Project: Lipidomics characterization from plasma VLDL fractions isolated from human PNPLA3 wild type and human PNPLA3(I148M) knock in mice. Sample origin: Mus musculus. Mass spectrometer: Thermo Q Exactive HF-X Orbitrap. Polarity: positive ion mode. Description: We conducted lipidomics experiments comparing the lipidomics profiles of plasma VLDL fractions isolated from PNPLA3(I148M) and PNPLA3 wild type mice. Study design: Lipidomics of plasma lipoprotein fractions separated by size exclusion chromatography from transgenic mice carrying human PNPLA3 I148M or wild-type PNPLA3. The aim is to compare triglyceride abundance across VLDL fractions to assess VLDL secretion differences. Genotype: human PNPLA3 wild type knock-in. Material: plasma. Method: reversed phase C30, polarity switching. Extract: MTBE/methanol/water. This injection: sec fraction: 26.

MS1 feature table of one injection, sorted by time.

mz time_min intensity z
223.117 22.11 3.0e5 -
752.521 22.11 2.8e5 -
343.224 22.11 1.8e5 -
415.303 22.11 1.7e5 -
288.130 22.11 1.5e5 -
949.855 22.13 9.1e5 1
786.686 22.13 3.3e5 -
748.526 22.13 3.1e5 -
746.659 22.13 3.1e5 -
709.585 22.13 2.9e5 -
785.689 22.13 2.8e5 -
989.865 22.13 2.3e5 1
327.178 22.13 2.0e5 -
725.688 22.13 2.0e5 -
766.719 22.13 1.8e5 -
430.364 22.13 1.7e5 -
265.239 22.13 1.7e5 -
260.135 22.14 3.1e5 -
933.859 22.14 2.4e5 -
935.804 22.14 2.1e5 -
265.127 22.14 1.7e5 -
221.101 22.14 1.7e5 -
1006.861 22.16 6.3e5 1
344.176 22.16 2.3e5 -
739.574 22.16 2.1e5 -
202.144 22.16 1.8e5 -
255.085 22.16 1.8e5 -
409.198 22.16 1.6e5 -
275.123 22.17 3.9e5 -
215.126 22.17 3.4e5 -
399.308 22.17 3.0e5 -
982.875 22.17 2.5e5 -
365.136 22.17 2.0e5 -
981.861 22.17 2.0e5 -
268.140 22.17 1.9e5 -
726.611 22.17 1.8e5 -
246.120 22.17 1.8e5 -
325.161 22.17 1.7e5 -
355.282 22.19 6.0e5 -
857.758 22.19 5.1e5 1
923.840 22.19 3.9e5 1
413.266 22.19 3.7e5 -
350.266 22.19 3.3e5 -
392.314 22.19 3.2e5 -
685.436 22.19 2.6e5 -
341.266 22.19 2.5e5 -
986.889 22.19 2.3e5 -
443.334 22.19 1.8e5 -
243.170 22.19 1.5e5 -
250.178 22.20 8.0e5 -
305.247 22.20 5.6e5 -
310.235 22.20 5.0e5 -
374.303 22.20 3.9e5 -
679.576 22.20 3.9e5 -
406.329 22.20 3.9e5 1
215.079 22.20 3.5e5 -
266.173 22.20 2.7e5 -
207.085 22.20 2.7e5 -
443.183 22.20 2.5e5 -
283.224 22.20 2.5e5 -
371.368 22.20 2.4e5 -
551.241 22.20 2.1e5 -
233.079 22.20 2.1e5 -
270.142 22.20 2.0e5 -
308.243 22.20 1.8e5 -
437.193 22.20 1.7e5 -
255.106 22.22 8.9e5 -
257.124 22.22 4.3e5 -
376.319 22.22 4.1e5 -
962.856 22.22 3.7e5 1
227.100 22.22 3.4e5 -
675.607 22.22 3.4e5 1
213.110 22.22 2.8e5 -
345.188 22.22 1.7e5 -
320.256 22.22 1.6e5 -
453.398 22.22 1.5e5 -
771.672 22.22 1.5e5 -
517.257 22.23 3.3e5 -
337.104 22.23 3.0e5 -
259.140 22.23 2.7e5 -
1126.123 22.23 2.0e5 -
371.277 22.25 6.9e5 -
751.518 22.25 6.9e5 -
875.755 22.25 2.6e5 -
248.135 22.25 2.6e5 -
913.840 22.25 2.5e5 -
226.099 22.25 2.4e5 -
757.693 22.25 2.3e5 -
1071.060 22.25 2.1e5 -
993.069 22.25 2.0e5 -
549.482 22.25 1.9e5 -
262.050 22.25 1.8e5 -
390.298 22.25 1.7e5 -
204.160 22.25 1.6e5 -
790.687 22.26 5.9e5 -
918.849 22.26 4.6e5 1
344.228 22.26 2.7e5 -
232.154 22.26 1.8e5 -
361.033 22.26 1.6e5 -
263.149 22.28 1.8e5 -
364.305 22.28 1.7e5 -
236.187 22.29 8.5e5 -
351.330 22.29 3.6e5 -
239.080 22.29 2.0e5 -
367.325 22.30 8.2e5 -
886.822 22.30 4.8e5 -
968.883 22.30 4.6e5 -
277.141 22.30 4.5e5 -
991.923 22.30 3.0e5 -
235.130 22.30 2.9e5 -
717.614 22.30 2.8e5 -
360.181 22.30 2.5e5 -
481.444 22.32 3.0e5 -
283.187 22.32 2.6e5 -
563.535 22.32 2.6e5 -
240.171 22.32 2.4e5 -
299.273 22.33 6.2e5 -
224.883 22.33 5.9e5 -
331.112 22.33 5.5e5 -
723.512 22.33 4.8e5 -
279.093 22.33 4.6e5 -
722.646 22.33 4.4e5 -
364.342 22.33 3.6e5 -
533.541 22.33 3.3e5 -
212.139 22.33 2.3e5 -
205.075 22.33 1.9e5 -
205.195 22.35 9.1e5 -
221.226 22.35 8.2e5 -
245.226 22.35 7.3e5 -
967.881 22.35 7.3e5 -
729.655 22.35 6.6e5 -
235.242 22.35 6.1e5 -
498.400 22.35 6.0e5 -
207.211 22.35 5.9e5 -
218.198 22.35 4.8e5 -
614.484 22.35 4.6e5 -
686.657 22.35 4.6e5 -
327.304 22.35 4.4e5 -
294.155 22.35 4.1e5 -
271.242 22.35 4.1e5 -
381.150 22.35 3.8e5 -
367.336 22.35 3.5e5 -
673.697 22.35 3.1e5 -
986.929 22.35 3.1e5 -
658.511 22.35 3.0e5 -
241.195 22.35 2.9e5 -
301.490 22.35 2.8e5 -
255.075 22.35 2.6e5 -
285.257 22.36 7.3e5 -
395.351 22.36 6.9e5 -
255.211 22.36 6.8e5 -
687.548 22.36 5.0e5 -
265.091 22.36 4.3e5 -
268.102 22.36 4.2e5 -
290.234 22.36 3.7e5 -
211.181 22.36 3.2e5 -
939.854 22.36 3.1e5 1
679.635 22.36 3.1e5 -
421.352 22.36 2.9e5 -
214.180 22.36 2.7e5 -
477.478 22.36 2.1e5 -
304.249 22.38 6.5e5 -
483.409 22.38 5.2e5 -
339.051 22.38 4.5e5 -
703.688 22.38 2.2e5 -
226.180 22.39 9.2e5 -
700.607 22.39 6.9e5 -
697.590 22.39 5.6e5 -
419.316 22.39 5.2e5 -
698.593 22.39 4.2e5 -
332.149 22.39 4.1e5 -
350.298 22.39 4.0e5 -
509.475 22.39 3.4e5 -
453.325 22.39 2.7e5 -
537.505 22.39 2.4e5 -
226.130 22.39 2.2e5 -
315.178 22.39 2.2e5 -
243.157 22.39 1.8e5 -
231.159 22.41 6.3e5 -
866.817 22.41 5.7e5 1
261.242 22.41 5.4e5 -
493.473 22.41 4.9e5 -
959.883 22.41 4.8e5 1
277.128 22.41 4.6e5 -
278.269 22.41 4.0e5 -
219.086 22.41 3.7e5 -
338.217 22.41 3.6e5 -
235.130 22.41 1.7e5 -
561.572 22.41 1.5e5 -
810.791 22.42 8.5e5 1
437.361 22.42 5.1e5 -
510.405 22.42 3.0e5 -
214.217 22.42 2.3e5 -
246.120 22.42 2.3e5 -
452.358 22.42 2.0e5 -
281.160 22.42 1.6e5 -
207.149 22.42 1.6e5 -
310.112 22.42 1.5e5 -
918.849 22.43 4.5e5 1
232.112 22.43 3.5e5 -
